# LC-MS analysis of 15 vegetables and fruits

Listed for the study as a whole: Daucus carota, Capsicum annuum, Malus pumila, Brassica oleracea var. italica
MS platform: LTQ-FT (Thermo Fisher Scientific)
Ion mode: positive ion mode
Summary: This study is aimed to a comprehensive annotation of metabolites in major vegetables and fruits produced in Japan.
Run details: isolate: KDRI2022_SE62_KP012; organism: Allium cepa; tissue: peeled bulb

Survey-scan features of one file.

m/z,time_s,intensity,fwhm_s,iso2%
276.119,776,5.4e5,19,-
1024.339,776,4.5e5,19,-
1204.403,776,2.7e5,16,-
219.080,776,1.6e5,16,-
358.115,776,1.6e5,19,-
520.168,779,2.1e7,19,7
682.222,779,2.9e6,22,-
1006.327,779,2.0e5,19,-
1186.394,779,1.8e5,22,-
612.644,779,1.1e5,51,-
381.079,782,2.1e6,40,8
664.211,782,1.2e6,15,-
844.274,782,7.5e5,22,-
826.264,782,3.6e5,15,-
340.106,782,1.2e5,19,-
365.105,782,8.2e4,25,-
671.960,782,7.4e4,40,-
458.186,785,3.2e6,15,5
502.159,785,1.8e6,15,-
388.181,785,5.1e5,26,-
505.174,785,2.4e5,22,-
685.235,785,1.7e5,19,-
620.240,785,1.1e5,28,-
847.288,785,1.0e5,29,-
649.218,788,1.5e6,19,7
487.165,788,8.5e5,19,-
343.123,788,5.0e5,22,-
490.181,788,4.1e5,19,-
667.228,788,3.3e5,19,-
289.091,788,2.9e5,31,-
811.271,788,2.4e5,15,-
327.117,788,1.4e5,31,-
307.102,788,1.1e5,37,-
829.279,788,7.3e4,16,-
360.149,791,1.1e6,46,-
504.190,791,3.1e5,28,-
687.174,791,1.4e5,31,-
483.156,791,9.9e4,10,-
702.265,794,2.8e5,43,-
547.233,794,1.9e5,11,-
205.118,794,1.2e5,13,-
475.176,794,7.1e4,19,-
783.215,798,1.0e5,26,-
709.286,801,8.9e4,13,-
705.184,804,2.9e5,30,-
342.139,804,2.9e5,31,-
525.122,804,2.4e5,31,-
684.260,804,2.4e5,26,-
363.068,804,1.9e5,31,-
666.246,804,1.4e5,22,-
340.106,807,4.6e5,19,-
550.234,807,1.6e5,26,-
263.123,807,1.6e5,13,-
543.132,810,1.9e6,34,12
767.293,810,1.5e5,10,-
955.274,810,7.5e4,23,-
784.218,812,1.2e5,31,-
945.270,812,7.0e4,23,-
703.195,814,1.2e5,24,-
874.250,814,7.1e4,17,-
522.202,817,2.0e6,31,5
1026.371,817,3.9e5,37,15
1047.299,817,3.3e5,31,20
637.229,817,1.0e5,31,-
652.230,817,9.0e4,22,-
532.135,817,8.2e4,27,-
527.156,817,7.9e4,31,-
900.203,817,7.8e4,31,-
1062.252,817,7.1e4,17,-
656.205,817,7.1e4,31,-
651.244,821,1.9e5,27,-
558.087,821,6.9e4,22,-
679.276,824,8.4e5,14,-
272.087,824,6.5e5,14,-
846.307,824,1.7e5,14,-
867.236,824,1.6e5,14,-
640.211,829,7.4e6,11,-
649.218,832,1.7e6,20,-
705.185,832,6.2e5,20,-
291.129,834,2.0e6,12,-
1186.393,834,1.4e6,12,-
502.159,834,2.7e5,20,-
664.209,834,2.0e5,23,-
355.098,838,2.8e7,12,-
682.221,838,2.0e7,14,-
844.272,838,8.6e6,14,-
178.053,838,5.7e6,14,4
1006.326,838,3.1e6,12,19
1168.379,838,1.0e6,12,24
677.018,838,4.2e5,24,-
859.269,838,3.8e5,20,-
673.219,838,3.5e5,21,-
675.748,838,3.5e5,24,-
843.095,838,3.3e5,21,-
614.736,838,3.2e5,9,-
747.089,838,2.7e5,28,-
674.482,838,2.2e5,27,-
964.817,838,1.7e5,31,-
962.250,838,1.7e5,31,-
615.789,838,1.3e5,27,-
340.105,841,7.9e5,12,-
610.567,841,1.7e5,27,-
748.639,841,1.6e5,27,-
959.675,841,1.6e5,14,-
670.714,841,1.3e5,17,-
846.060,841,1.1e5,30,-
502.221,841,9.3e4,34,-
751.770,844,7.6e4,21,-
811.263,846,1.8e6,21,14
973.315,846,1.3e6,18,-
1135.368,846,4.1e5,18,-
975.317,846,2.0e5,21,-
484.140,846,1.5e5,15,-
613.692,846,9.4e4,37,-
357.112,849,4.6e5,13,-
1118.362,849,1.2e5,16,-
307.095,852,1.5e7,21,4
613.183,852,2.7e6,21,14
217.082,852,7.4e5,21,-
180.068,852,1.7e5,18,-
469.148,856,6.5e5,33,-
919.272,856,2.8e5,13,-
522.182,856,7.3e4,13,-
274.091,865,7.0e4,21,-
520.168,880,1.0e6,58,5
492.173,883,3.0e5,22,-
654.226,886,1.7e5,22,-
327.103,886,1.0e5,24,-
150.058,886,9.8e4,22,-
381.078,901,1.5e5,78,-
543.131,901,1.5e5,81,-
360.149,908,2.2e5,74,-
589.068,908,7.6e4,42,12
522.203,917,1.7e5,54,-
619.043,917,7.6e4,42,-
210.060,920,1.4e5,36,-
230.990,920,1.4e5,36,-
438.979,920,1.1e5,36,13
409.018,920,1.1e5,42,-
370.079,920,8.8e4,45,-
437.971,920,8.3e4,39,-
193.034,922,7.4e4,37,-
309.111,967,3.6e5,78,-
355.098,999,3.9e5,76,9
436.137,1046,1.2e5,132,-
380.111,1054,7.1e4,110,-
307.095,1058,1.2e5,94,-
259.092,1076,1.1e6,52,2
311.123,1135,1.2e5,76,-
182.081,1149,3.6e5,82,-
524.196,1149,2.7e5,76,-
686.249,1185,3.7e6,17,9
769.252,1185,4.8e5,26,13
1190.419,1185,3.1e5,14,-
325.112,1185,2.0e5,17,-
522.202,1185,1.8e5,17,-
543.131,1185,9.7e4,26,-
1026.370,1185,9.5e4,14,-
682.221,1193,9.2e6,16,11
1186.392,1193,7.0e5,16,24
736.141,1196,8.4e4,13,-
859.267,1199,1.9e5,13,-
674.482,1199,8.4e4,44,-
615.792,1199,8.2e4,24,-
967.416,1199,7.3e4,61,-
839.161,1199,6.6e4,32,-
355.098,1201,1.0e7,16,8
709.190,1201,3.1e5,13,-
359.126,1201,2.9e5,85,-
886.233,1201,1.9e5,10,-
532.144,1201,1.8e5,13,-
586.063,1201,1.7e5,13,-
178.053,1204,2.5e6,18,5
442.130,1204,1.9e5,18,-
677.020,1204,1.7e5,40,-
673.218,1204,1.6e5,35,-
797.715,1204,1.5e5,13,-
675.749,1204,1.5e5,27,-
843.093,1204,1.2e5,40,-
748.640,1204,1.1e5,27,-
747.085,1204,1.1e5,34,-
671.962,1204,9.0e4,29,-
556.103,1204,8.4e4,13,-
613.692,1204,7.3e4,34,-
750.203,1207,1.5e5,44,-
585.054,1207,8.2e4,13,-
610.565,1207,6.7e4,40,-
844.272,1212,6.5e6,10,-
931.306,1212,2.6e5,14,-
705.184,1212,7.0e4,19,-
848.300,1215,1.8e6,11,10
816.280,1215,9.2e5,8,-
1006.326,1215,8.3e5,11,-
291.129,1215,3.9e5,8,-
357.114,1215,3.3e5,14,-
684.254,1215,3.2e5,12,-
340.105,1217,1.6e6,9,-
1008.343,1217,1.2e6,12,-
1010.352,1217,9.4e5,12,13
325.112,1217,6.6e5,14,-
